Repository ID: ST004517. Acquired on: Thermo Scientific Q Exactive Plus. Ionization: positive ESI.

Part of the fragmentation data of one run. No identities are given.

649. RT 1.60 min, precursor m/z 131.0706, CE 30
| m/z | rel. int. |
|---|---|
| 86.097 | 100 |
| 68.782 | 3 |

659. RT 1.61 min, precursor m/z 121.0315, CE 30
| m/z | rel. int. |
|---|---|
| 86.141 | 92 |
| 70.608 | 83 |
| 68.235 | 95 |
| 54.532 | 100 |

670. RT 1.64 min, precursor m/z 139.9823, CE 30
| m/z | rel. int. |
|---|---|
| 139.982 | 39 |
| 132.808 | 19 |
| 120.202 | 20 |
| 116.966 | 78 |
| 97.429 | 37 |
| 97.422 | 44 |
| 93.488 | 19 |
| 82.288 | 19 |
| 72.832 | 21 |
| 68.426 | 100 |
| 56.285 | 17 |

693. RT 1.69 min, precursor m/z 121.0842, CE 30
| m/z | rel. int. |
|---|---|
| 97.425 | 89 |
| 74.910 | 47 |
| 71.294 | 39 |
| 69.439 | 100 |
| 63.266 | 41 |
| 57.541 | 44 |

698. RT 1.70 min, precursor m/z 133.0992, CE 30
| m/z | rel. int. |
|---|---|
| 97.426 | 21 |
| 87.100 | 100 |
| 83.580 | 12 |
| 78.430 | 12 |
| 68.968 | 39 |
| 68.965 | 14 |
| 60.741 | 17 |
| 51.160 | 12 |

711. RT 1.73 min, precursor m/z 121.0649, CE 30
| m/z | rel. int. |
|---|---|
| 111.754 | 12 |
| 97.426 | 46 |
| 67.911 | 100 |
| 54.365 | 12 |

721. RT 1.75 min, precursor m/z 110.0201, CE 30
| m/z | rel. int. |
|---|---|
| 97.427 | 40 |
| 97.422 | 46 |
| 81.480 | 40 |
| 78.236 | 40 |
| 69.525 | 100 |
| 57.869 | 46 |
| 50.729 | 39 |

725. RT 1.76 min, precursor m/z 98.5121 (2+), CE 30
| m/z | rel. int. |
|---|---|
| 131.974 | 10 |
| 116.995 | 6 |
| 115.964 | 6 |
| 113.964 | 12 |
| 104.072 | 4 |
| 98.512 | 6 |
| 97.009 | 4 |
| 90.948 | 10 |
| 87.004 | 19 |
| 81.070 | 100 |
| 81.034 | 5 |
| 79.314 | 3 |
| 79.055 | 25 |
| 76.173 | 3 |
| 72.938 | 22 |
| 71.988 | 4 |
| 71.050 | 8 |
| 70.066 | 20 |
| 69.034 | 6 |
| 60.246 | 3 |
| 58.666 | 4 |
| 57.935 | 11 |
| 57.034 | 8 |
| 56.943 | 7 |
| 56.050 | 4 |
| 55.055 | 14 |
| 53.039 | 6 |
| 50.704 | 3 |

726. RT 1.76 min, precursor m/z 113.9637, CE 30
| m/z | rel. int. |
|---|---|
| 108.690 | 73 |
| 81.854 | 100 |
| 77.808 | 67 |
| 74.023 | 74 |
| 69.726 | 71 |
| 69.713 | 69 |
| 68.286 | 75 |
| 63.914 | 74 |
| 55.891 | 64 |

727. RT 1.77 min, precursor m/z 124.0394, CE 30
| m/z | rel. int. |
|---|---|
| 111.880 | 100 |
| 109.723 | 91 |
| 65.618 | 86 |
| 63.767 | 89 |
| 57.777 | 89 |
| 55.178 | 99 |

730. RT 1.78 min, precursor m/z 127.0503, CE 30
| m/z | rel. int. |
|---|---|
| 122.228 | 81 |
| 97.424 | 100 |

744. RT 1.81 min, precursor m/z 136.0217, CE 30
| m/z | rel. int. |
|---|---|
| 136.022 | 95 |
| 118.050 | 28 |
| 115.689 | 27 |
| 112.398 | 28 |
| 105.393 | 28 |
| 97.427 | 32 |
| 97.421 | 30 |
| 69.116 | 100 |
| 64.630 | 25 |
| 64.450 | 27 |

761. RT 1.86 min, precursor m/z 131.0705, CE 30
| m/z | rel. int. |
|---|---|
| 97.425 | 71 |
| 86.097 | 42 |
| 68.063 | 31 |
| 68.059 | 100 |

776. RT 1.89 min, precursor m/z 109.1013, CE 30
| m/z | rel. int. |
|---|---|
| 103.287 | 90 |
| 91.134 | 100 |
| 80.213 | 91 |
| 70.608 | 82 |
| 61.611 | 92 |
| 57.336 | 94 |

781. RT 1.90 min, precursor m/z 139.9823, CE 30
| m/z | rel. int. |
|---|---|
| 139.982 | 83 |
| 123.132 | 16 |
| 116.966 | 100 |
| 80.945 | 20 |

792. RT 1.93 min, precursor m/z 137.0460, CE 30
| m/z | rel. int. |
|---|---|
| 137.046 | 93 |
| 133.207 | 25 |
| 121.065 | 100 |
| 70.610 | 26 |
| 68.670 | 31 |
| 60.342 | 22 |
| 59.298 | 26 |

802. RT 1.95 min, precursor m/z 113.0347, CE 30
| m/z | rel. int. |
|---|---|
| 97.426 | 91 |
| 94.239 | 88 |
| 86.828 | 100 |
| 62.226 | 99 |
| 53.421 | 85 |
| 52.688 | 78 |
| 52.133 | 76 |
| 51.976 | 71 |
| 51.641 | 78 |

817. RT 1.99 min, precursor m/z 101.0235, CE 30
| m/z | rel. int. |
|---|---|
| 98.460 | 68 |
| 97.423 | 100 |
| 74.151 | 71 |
| 70.607 | 71 |
| 60.885 | 72 |

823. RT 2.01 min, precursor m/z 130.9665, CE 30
| m/z | rel. int. |
|---|---|
| 68.387 | 100 |
| 58.403 | 96 |
| 57.183 | 96 |
| 51.479 | 90 |

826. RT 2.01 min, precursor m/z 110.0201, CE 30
| m/z | rel. int. |
|---|---|
| 85.614 | 98 |
| 74.840 | 96 |
| 73.464 | 100 |
| 71.168 | 100 |

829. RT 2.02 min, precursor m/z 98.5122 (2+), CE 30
| m/z | rel. int. |
|---|---|
| 173.558 | 4 |
| 162.453 | 5 |
| 131.974 | 11 |
| 116.995 | 4 |
| 113.964 | 16 |
| 98.512 | 7 |
| 97.009 | 5 |
| 96.009 | 6 |
| 94.454 | 4 |
| 90.948 | 8 |
| 88.004 | 5 |
| 87.004 | 30 |
| 81.070 | 100 |
| 79.055 | 35 |
| 73.455 | 4 |
| 72.937 | 23 |
| 71.050 | 15 |
| 70.066 | 12 |
| 69.034 | 9 |
| 57.935 | 12 |
| 56.943 | 8 |
| 55.055 | 15 |
| 53.931 | 4 |
| 53.039 | 5 |

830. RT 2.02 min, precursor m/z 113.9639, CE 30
| m/z | rel. int. |
|---|---|
| 95.470 | 73 |
| 80.203 | 59 |
| 78.083 | 72 |
| 70.067 | 100 |
| 60.243 | 72 |

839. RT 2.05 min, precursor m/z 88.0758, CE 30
| m/z | rel. int. |
|---|---|
| 88.076 | 100 |
| 70.066 | 3 |

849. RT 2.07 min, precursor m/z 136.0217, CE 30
| m/z | rel. int. |
|---|---|
| 136.022 | 100 |
| 103.661 | 40 |
| 101.523 | 43 |
| 97.475 | 39 |
| 66.565 | 45 |
| 58.495 | 48 |
| 55.456 | 38 |

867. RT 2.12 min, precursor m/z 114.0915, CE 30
| m/z | rel. int. |
|---|---|
| 114.089 | 99 |
| 77.992 | 95 |
| 58.620 | 100 |

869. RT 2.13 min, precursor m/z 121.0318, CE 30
| m/z | rel. int. |
|---|---|
| 112.483 | 48 |
| 70.245 | 100 |
| 68.260 | 45 |
| 65.904 | 48 |

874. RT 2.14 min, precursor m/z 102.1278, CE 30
| m/z | rel. int. |
|---|---|
| 97.425 | 89 |
| 79.836 | 58 |
| 69.999 | 100 |
| 57.887 | 69 |
| 57.609 | 53 |
| 54.080 | 57 |
| 52.654 | 62 |

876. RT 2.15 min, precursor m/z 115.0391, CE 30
| m/z | rel. int. |
|---|---|
| 86.419 | 100 |

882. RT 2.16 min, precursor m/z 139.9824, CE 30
| m/z | rel. int. |
|---|---|
| 139.982 | 85 |
| 116.966 | 100 |
| 114.340 | 15 |
| 99.722 | 16 |
| 87.597 | 16 |
| 70.481 | 37 |
| 51.826 | 14 |

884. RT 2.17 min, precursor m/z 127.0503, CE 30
| m/z | rel. int. |
|---|---|
| 111.233 | 90 |
| 96.921 | 86 |
| 92.516 | 88 |
| 77.464 | 89 |
| 74.908 | 91 |
| 74.379 | 100 |
| 70.596 | 90 |
| 63.830 | 89 |
| 58.122 | 88 |
| 50.844 | 87 |

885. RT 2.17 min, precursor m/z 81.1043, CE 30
| m/z | rel. int. |
|---|---|
| 81.104 | 100 |
| 79.055 | 26 |
| 65.994 | 4 |
| 56.966 | 8 |
| 53.039 | 7 |

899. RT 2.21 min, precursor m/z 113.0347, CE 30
| m/z | rel. int. |
|---|---|
| 68.668 | 93 |
| 56.083 | 100 |

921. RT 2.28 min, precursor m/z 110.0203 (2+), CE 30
| m/z | rel. int. |
|---|---|
| 179.398 | 91 |
| 165.369 | 100 |
| 85.513 | 94 |
| 77.067 | 85 |
| 59.867 | 83 |

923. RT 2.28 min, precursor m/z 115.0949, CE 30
| m/z | rel. int. |
|---|---|
| 112.270 | 35 |
| 97.427 | 50 |
| 88.307 | 37 |
| 73.168 | 38 |
| 69.327 | 100 |
| 67.032 | 40 |

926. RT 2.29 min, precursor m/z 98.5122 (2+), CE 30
| m/z | rel. int. |
|---|---|
| 154.990 | 4 |
| 131.974 | 10 |
| 120.019 | 4 |
| 116.966 | 4 |
| 113.964 | 19 |
| 98.512 | 4 |
| 97.010 | 6 |
| 96.658 | 3 |
| 96.009 | 7 |
| 90.948 | 10 |
| 88.004 | 5 |
| 87.004 | 31 |
| 81.070 | 100 |
| 79.055 | 30 |
| 72.938 | 18 |
| 72.071 | 3 |
| 71.050 | 9 |
| 70.066 | 18 |
| 69.992 | 4 |
| 69.034 | 5 |
| 57.935 | 7 |
| 57.034 | 6 |
| 56.943 | 5 |
| 55.055 | 12 |
| 54.577 | 3 |
| 53.039 | 7 |

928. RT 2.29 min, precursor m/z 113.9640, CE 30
| m/z | rel. int. |
|---|---|
| 97.425 | 96 |
| 95.503 | 79 |
| 62.830 | 100 |
| 57.518 | 77 |
| 52.106 | 86 |

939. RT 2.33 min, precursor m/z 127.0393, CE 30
| m/z | rel. int. |
|---|---|
| 119.479 | 86 |
| 91.855 | 79 |
| 71.157 | 100 |
| 58.570 | 80 |
| 50.606 | 88 |

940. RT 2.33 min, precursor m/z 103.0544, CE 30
| m/z | rel. int. |
|---|---|
| 83.910 | 58 |
| 69.734 | 100 |
| 69.731 | 100 |

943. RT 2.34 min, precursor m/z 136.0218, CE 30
| m/z | rel. int. |
|---|---|
| 136.022 | 100 |
| 109.868 | 36 |
| 97.758 | 31 |
| 97.425 | 76 |
| 87.259 | 30 |
| 69.119 | 99 |
| 69.115 | 32 |
| 55.618 | 34 |
| 53.034 | 34 |
| 50.287 | 34 |

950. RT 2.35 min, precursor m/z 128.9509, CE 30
| m/z | rel. int. |
|---|---|
| 121.384 | 28 |
| 103.156 | 29 |
| 97.424 | 51 |
| 90.420 | 27 |
| 73.993 | 23 |
| 68.978 | 100 |

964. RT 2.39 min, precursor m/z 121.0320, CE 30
| m/z | rel. int. |
|---|---|
| 97.557 | 100 |
| 83.915 | 86 |
| 74.281 | 97 |
| 66.377 | 94 |
| 58.653 | 87 |
| 54.484 | 91 |
| 52.148 | 95 |
| 51.560 | 90 |

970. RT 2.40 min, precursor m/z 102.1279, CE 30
| m/z | rel. int. |
|---|---|
| 52.901 | 100 |

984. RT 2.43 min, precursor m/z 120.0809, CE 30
| m/z | rel. int. |
|---|---|
| 110.405 | 83 |
| 109.327 | 83 |
| 80.887 | 97 |
| 79.394 | 95 |
| 68.350 | 88 |
| 67.590 | 100 |
| 58.224 | 89 |
| 56.365 | 92 |
| 51.549 | 86 |

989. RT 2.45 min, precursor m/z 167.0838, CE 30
| m/z | rel. int. |
|---|---|
| 140.034 | 3 |
| 132.053 | 4 |
| 121.084 | 100 |
| 120.081 | 16 |
| 104.058 | 3 |

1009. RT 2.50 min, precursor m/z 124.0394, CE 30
| m/z | rel. int. |
|---|---|
| 95.002 | 93 |
| 75.246 | 100 |
| 55.417 | 90 |
| 54.965 | 79 |
| 50.813 | 98 |

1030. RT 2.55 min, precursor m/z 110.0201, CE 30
| m/z | rel. int. |
|---|---|
| 99.775 | 14 |
| 98.648 | 16 |
| 97.429 | 35 |
| 97.422 | 53 |
| 77.146 | 14 |
| 68.133 | 100 |

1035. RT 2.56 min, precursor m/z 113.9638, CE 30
| m/z | rel. int. |
|---|---|
| 112.133 | 79 |
| 103.059 | 98 |
| 97.134 | 98 |
| 96.040 | 77 |
| 85.955 | 100 |
| 84.965 | 89 |
| 76.034 | 78 |
| 73.102 | 83 |
| 70.954 | 84 |
| 66.935 | 76 |
| 58.048 | 79 |
| 57.074 | 82 |
| 57.071 | 77 |
| 56.081 | 82 |
| 50.018 | 73 |

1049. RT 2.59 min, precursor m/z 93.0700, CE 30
| m/z | rel. int. |
|---|---|
| 93.070 | 51 |
| 91.054 | 100 |

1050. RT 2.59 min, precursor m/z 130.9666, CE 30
| m/z | rel. int. |
|---|---|
| 104.693 | 96 |
| 102.686 | 96 |
| 99.752 | 87 |
| 97.425 | 100 |
| 69.319 | 88 |

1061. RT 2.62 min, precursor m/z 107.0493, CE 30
| m/z | rel. int. |
|---|---|
| 97.870 | 62 |
| 97.424 | 92 |
| 70.560 | 100 |
| 52.487 | 55 |
| 50.058 | 75 |

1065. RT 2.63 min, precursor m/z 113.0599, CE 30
| m/z | rel. int. |
|---|---|
| 86.177 | 84 |
| 70.973 | 94 |
| 62.481 | 100 |
